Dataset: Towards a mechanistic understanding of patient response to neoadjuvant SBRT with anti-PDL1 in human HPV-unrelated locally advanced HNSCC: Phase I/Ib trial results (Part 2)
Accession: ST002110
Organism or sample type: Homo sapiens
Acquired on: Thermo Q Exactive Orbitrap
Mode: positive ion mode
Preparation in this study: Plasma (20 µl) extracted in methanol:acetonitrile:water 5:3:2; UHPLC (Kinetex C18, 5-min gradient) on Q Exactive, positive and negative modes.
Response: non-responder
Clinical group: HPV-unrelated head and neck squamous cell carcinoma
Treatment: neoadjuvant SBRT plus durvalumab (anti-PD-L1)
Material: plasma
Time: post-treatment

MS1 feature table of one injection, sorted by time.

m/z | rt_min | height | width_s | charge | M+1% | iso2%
815.693 | 3.52 | 2.7e3 | 2 | - | - | -
224.988 | 3.52 | 2.5e3 | 15 | - | - | -
111.020 | 3.53 | 5.5e4 | 14 | - | - | -
102.091 | 3.53 | 3.1e4 | 14 | - | - | -
171.149 | 3.53 | 2.7e4 | 55 | 1 | 9 | -
158.998 | 3.53 | 2.4e4 | 20 | - | - | -
86.096 | 3.53 | 1.7e4 | 5 | - | - | -
140.904 | 3.53 | 1.1e4 | 3 | - | - | -
213.146 | 3.53 | 1.1e4 | 29 | - | - | -
84.057 | 3.53 | 8.7e3 | 4 | - | - | -
160.996 | 3.53 | 8.7e3 | 25 | - | - | -
198.862 | 3.53 | 7.1e3 | 4 | - | - | -
213.983 | 3.53 | 5.2e3 | 24 | - | - | -
128.107 | 3.53 | 4.4e3 | 19 | - | - | -
770.061 | 3.53 | 4.2e3 | 13 | - | - | -
145.126 | 3.53 | 4.1e3 | 5 | - | - | -
753.559 | 3.53 | 3.4e3 | 15 | - | - | -
746.603 | 3.53 | 2.5e3 | 7 | - | - | -
178.159 | 3.53 | 2.4e3 | 15 | - | - | -
90.091 | 3.53 | 2.3e3 | 9 | - | - | -
222.052 | 3.53 | 2.1e3 | 12 | - | - | -
104.952 | 3.53 | 2.1e3 | 5 | - | - | -
480.308 | 3.53 | 2.1e3 | 10 | - | - | -
306.819 | 3.53 | 2.0e3 | 7 | - | - | -
233.913 | 3.53 | 1.9e3 | 4 | - | - | -
124.087 | 3.54 | 3.1e5 | 41 | 1 | 7 | -
81.045 | 3.54 | 2.1e5 | 2 | - | - | -
113.071 | 3.54 | 1.7e5 | 3 | 1 | 5 | -
140.082 | 3.54 | 1.2e5 | 2 | - | - | -
99.055 | 3.54 | 6.6e4 | 3 | - | - | -
118.086 | 3.54 | 4.3e4 | 37 | 1 | 6 | -
179.093 | 3.54 | 3.3e4 | 2 | - | - | -
95.060 | 3.54 | 3.3e4 | 3 | - | - | -
71.060 | 3.54 | 2.6e4 | 3 | - | - | -
98.071 | 3.54 | 2.5e4 | 5 | - | - | -
166.097 | 3.54 | 1.9e4 | 20 | - | - | -
125.071 | 3.54 | 1.5e4 | 14 | - | - | -
84.044 | 3.54 | 1.4e4 | 16 | - | - | -
102.074 | 3.54 | 1.2e4 | 16 | - | - | -
110.071 | 3.54 | 1.2e4 | 3 | - | - | -
100.039 | 3.54 | 1.1e4 | 4 | - | - | -
120.055 | 3.54 | 8.8e3 | 2 | - | - | -
182.985 | 3.54 | 8.3e3 | 28 | - | - | -
240.121 | 3.54 | 7.3e3 | 17 | - | - | -
109.076 | 3.54 | 7.1e3 | 3 | - | - | -
354.285 | 3.54 | 7.0e3 | 43 | - | - | -
94.052 | 3.54 | 5.6e3 | 5 | - | - | -
76.039 | 3.54 | 5.4e3 | 5 | - | - | -
108.081 | 3.54 | 5.2e3 | 3 | - | - | -
87.092 | 3.54 | 4.3e3 | 4 | - | - | -
107.070 | 3.54 | 3.5e3 | 4 | - | - | -
231.251 | 3.54 | 3.2e3 | 5 | - | - | -
794.060 | 3.54 | 2.9e3 | 5 | - | - | -
103.050 | 3.54 | 2.9e3 | 7 | - | - | -
468.419 | 3.54 | 2.7e3 | 11 | - | - | -
182.018 | 3.54 | 2.7e3 | 15 | - | - | -
706.537 | 3.54 | 2.5e3 | 6 | - | - | -
129.066 | 3.54 | 2.4e3 | 6 | - | - | -
112.519 | 3.54 | 2.3e3 | 7 | - | - | -
144.941 | 3.54 | 2.3e3 | 5 | - | - | -
508.376 | 3.54 | 2.2e3 | 8 | - | - | -
797.587 | 3.54 | 2.1e3 | 11 | - | - | -
774.541 | 3.54 | 2.1e3 | 11 | - | - | -
719.629 | 3.55 | 3.5e3 | 5 | - | - | -
200.070 | 3.55 | 3.1e3 | 11 | - | - | -
244.190 | 3.55 | 3.1e3 | 6 | - | - | -
184.133 | 3.55 | 2.7e3 | 6 | - | - | -
268.263 | 3.55 | 2.7e3 | 23 | - | - | -
863.512 | 3.55 | 2.4e3 | 4 | - | - | -
821.529 | 3.55 | 2.2e3 | 5 | - | - | -
144.113 | 3.55 | 2.2e3 | 7 | - | - | -
131.956 | 3.55 | 2.2e3 | 16 | - | - | -
611.184 | 3.56 | 8.4e3 | 6 | - | - | -
122.924 | 3.56 | 7.0e3 | 4 | - | - | -
111.522 | 3.56 | 6.9e3 | 9 | - | - | -
112.021 | 3.56 | 4.0e3 | 4 | - | - | -
807.635 | 3.56 | 3.8e3 | 3 | - | - | -
152.047 | 3.56 | 3.7e3 | 10 | - | - | -
550.628 | 3.56 | 3.4e3 | 10 | - | - | -
394.352 | 3.56 | 3.2e3 | 5 | - | - | -
495.327 | 3.56 | 3.1e3 | 11 | - | - | -
857.585 | 3.56 | 2.8e3 | 16 | - | - | -
482.360 | 3.56 | 2.7e3 | 7 | - | - | -
526.431 | 3.56 | 2.2e3 | 7 | - | - | -
139.050 | 3.56 | 2.1e3 | 13 | - | - | -
380.336 | 3.56 | 1.9e3 | 5 | - | - | -
144.934 | 3.56 | 2.7e3 | 10 | - | - | -
132.035 | 3.57 | 7.7e3 | 6 | - | - | -
796.076 | 3.57 | 3.0e3 | 7 | - | - | -
174.957 | 3.58 | 9.3e3 | 13 | - | - | -
568.426 | 3.58 | 4.8e3 | 3 | - | - | -
781.052 | 3.58 | 3.1e3 | 9 | - | - | -
858.594 | 3.58 | 3.0e3 | 8 | - | - | -
548.358 | 3.58 | 2.6e3 | 4 | - | - | -
369.428 | 3.58 | 2.4e3 | 7 | - | - | -
745.556 | 3.58 | 2.3e3 | 10 | - | - | -
130.522 | 3.58 | 2.1e3 | 6 | - | - | -
661.436 | 3.58 | 1.7e3 | 4 | - | - | -
559.298 | 3.58 | 1.5e3 | 4 | - | - | -
551.631 | 3.58 | 1.4e3 | 4 | - | - | -
100.063 | 3.59 | 4.6e4 | 7 | - | - | -
84.057 | 3.59 | 8.7e3 | 3 | - | - | -
612.182 | 3.59 | 4.5e3 | 9 | - | - | -
790.572 | 3.59 | 3.1e3 | 15 | - | - | -
819.068 | 3.59 | 2.1e3 | 7 | - | - | -
862.624 | 3.61 | 1.3e4 | 4 | 1 | 40 | -
610.183 | 3.61 | 1.2e4 | 11 | - | - | -
884.606 | 3.61 | 8.2e3 | 6 | 1 | 52 | -
759.635 | 3.61 | 3.6e3 | 10 | - | - | -
538.162 | 3.61 | 2.8e3 | 4 | - | - | -
120.025 | 3.61 | 2.8e3 | 5 | - | - | -
184.018 | 3.61 | 2.1e3 | 6 | - | - | -
299.110 | 3.61 | 1.7e3 | 5 | - | - | -
617.475 | 3.62 | 5.2e3 | 13 | - | - | -
121.063 | 3.62 | 3.3e3 | 8 | - | - | -
612.520 | 3.62 | 3.2e3 | 5 | - | - | -
158.986 | 3.62 | 2.8e3 | 8 | - | - | -
208.020 | 3.62 | 1.1e3 | 5 | - | - | -
595.493 | 3.62 | 3.3e3 | 10 | - | - | -
770.598 | 3.62 | 2.1e3 | 9 | - | - | -
91.504 | 3.62 | 2.0e3 | 4 | - | - | -
140.107 | 3.62 | 1.8e3 | 4 | - | - | -
536.165 | 3.63 | 5.1e3 | 7 | 1 | 45 | -
112.519 | 3.63 | 1.6e3 | 5 | - | - | -
72.068 | 3.64 | 1.2e4 | 7 | - | - | -
68.050 | 3.64 | 7.8e3 | 7 | - | - | -
153.090 | 3.64 | 3.4e3 | 7 | - | - | -
252.196 | 3.64 | 2.0e3 | 5 | - | - | -
86.060 | 3.64 | 1.7e3 | 7 | - | - | -
706.587 | 3.64 | 1.7e3 | 4 | - | - | -
153.044 | 3.64 | 1.6e3 | 5 | - | - | -
174.090 | 3.65 | 2.7e3 | 7 | - | - | -
91.006 | 3.65 | 2.5e3 | 14 | - | - | -
813.683 | 3.66 | 9.0e3 | 17 | - | - | -
104.107 | 3.66 | 8.8e3 | 4 | - | - | -
840.514 | 3.66 | 5.1e3 | 7 | - | - | -
864.521 | 3.66 | 5.0e3 | 6 | - | - | -
111.522 | 3.66 | 4.6e3 | 5 | - | - | -
786.656 | 3.66 | 3.8e3 | 4 | - | - | -
176.953 | 3.66 | 3.6e3 | 16 | - | - | -
792.588 | 3.66 | 3.2e3 | 10 | - | - | -
751.572 | 3.66 | 2.5e3 | 8 | - | - | -
218.978 | 3.66 | 2.4e3 | 11 | - | - | -
237.020 | 3.66 | 2.3e3 | 3 | - | - | -
544.341 | 3.66 | 1.8e3 | 4 | - | - | -
380.337 | 3.66 | 1.7e3 | 4 | - | - | -
273.167 | 3.66 | 1.5e3 | 8 | - | - | -
184.112 | 3.66 | 1.5e3 | 5 | - | - | -
101.071 | 3.67 | 3.2e5 | 57 | - | - | -
81.045 | 3.67 | 2.1e5 | 2 | 1 | 4 | -
140.082 | 3.67 | 1.2e5 | 2 | 1 | 7 | -
99.055 | 3.67 | 6.0e4 | 3 | - | - | -
163.098 | 3.67 | 4.2e4 | 4 | - | - | -
179.093 | 3.67 | 3.6e4 | 5 | - | - | -
85.040 | 3.67 | 3.3e4 | 7 | - | - | -
122.071 | 3.67 | 2.8e4 | 4 | - | - | -
171.100 | 3.67 | 2.4e4 | 55 | 1 | 7 | -
71.060 | 3.67 | 2.3e4 | 3 | - | - | -
136.087 | 3.67 | 2.3e4 | 4 | - | - | -
138.066 | 3.67 | 2.0e4 | 4 | - | - | -
161.082 | 3.67 | 1.8e4 | 4 | - | - | -
124.050 | 3.67 | 1.6e4 | 4 | - | - | -
114.091 | 3.67 | 1.3e4 | 13 | - | - | -
72.044 | 3.67 | 1.2e4 | 4 | - | - | -
152.082 | 3.67 | 1.1e4 | 6 | - | - | -
149.082 | 3.67 | 1.0e4 | 7 | - | - | -
96.056 | 3.67 | 9.6e3 | 4 | - | - | -
120.056 | 3.67 | 9.6e3 | 8 | - | - | -
163.133 | 3.67 | 9.3e3 | 5 | - | - | -
85.076 | 3.67 | 9.2e3 | 2 | - | - | -
114.074 | 3.67 | 9.0e3 | 2 | - | - | -
148.087 | 3.67 | 8.4e3 | 4 | - | - | -
117.066 | 3.67 | 7.9e3 | 7 | - | - | -
175.098 | 3.67 | 7.3e3 | 4 | - | - | -
160.074 | 3.67 | 7.3e3 | 4 | - | - | -
108.056 | 3.67 | 7.3e3 | 7 | - | - | -
137.082 | 3.67 | 7.1e3 | 7 | - | - | -
135.079 | 3.67 | 7.0e3 | 5 | - | - | -
368.425 | 3.67 | 6.9e3 | 3 | - | - | -
165.077 | 3.67 | 6.6e3 | 4 | - | - | -
233.110 | 3.67 | 6.1e3 | 7 | - | - | -
218.103 | 3.67 | 5.8e3 | 4 | - | - | -
87.092 | 3.67 | 5.5e3 | 2 | - | - | -
188.093 | 3.67 | 5.4e3 | 4 | - | - | -
131.082 | 3.67 | 5.4e3 | 7 | - | - | -
167.093 | 3.67 | 4.8e3 | 3 | - | - | -
200.093 | 3.67 | 4.8e3 | 7 | - | - | -
154.097 | 3.67 | 4.8e3 | 7 | - | - | -
150.103 | 3.67 | 4.7e3 | 5 | - | - | -
359.240 | 3.67 | 4.7e3 | 6 | - | - | -
794.060 | 3.67 | 4.5e3 | 7 | - | - | -
150.066 | 3.67 | 4.2e3 | 5 | - | - | -
123.055 | 3.67 | 4.2e3 | 7 | - | - | -
134.071 | 3.67 | 4.1e3 | 7 | - | - | -
90.507 | 3.67 | 4.0e3 | 8 | - | - | -
87.055 | 3.67 | 3.8e3 | 14 | - | - | -
176.093 | 3.67 | 3.7e3 | 4 | - | - | -
496.339 | 3.67 | 3.4e3 | 13 | - | - | -
135.084 | 3.67 | 3.4e3 | 9 | - | - | -
143.118 | 3.67 | 3.2e3 | 13 | - | - | -
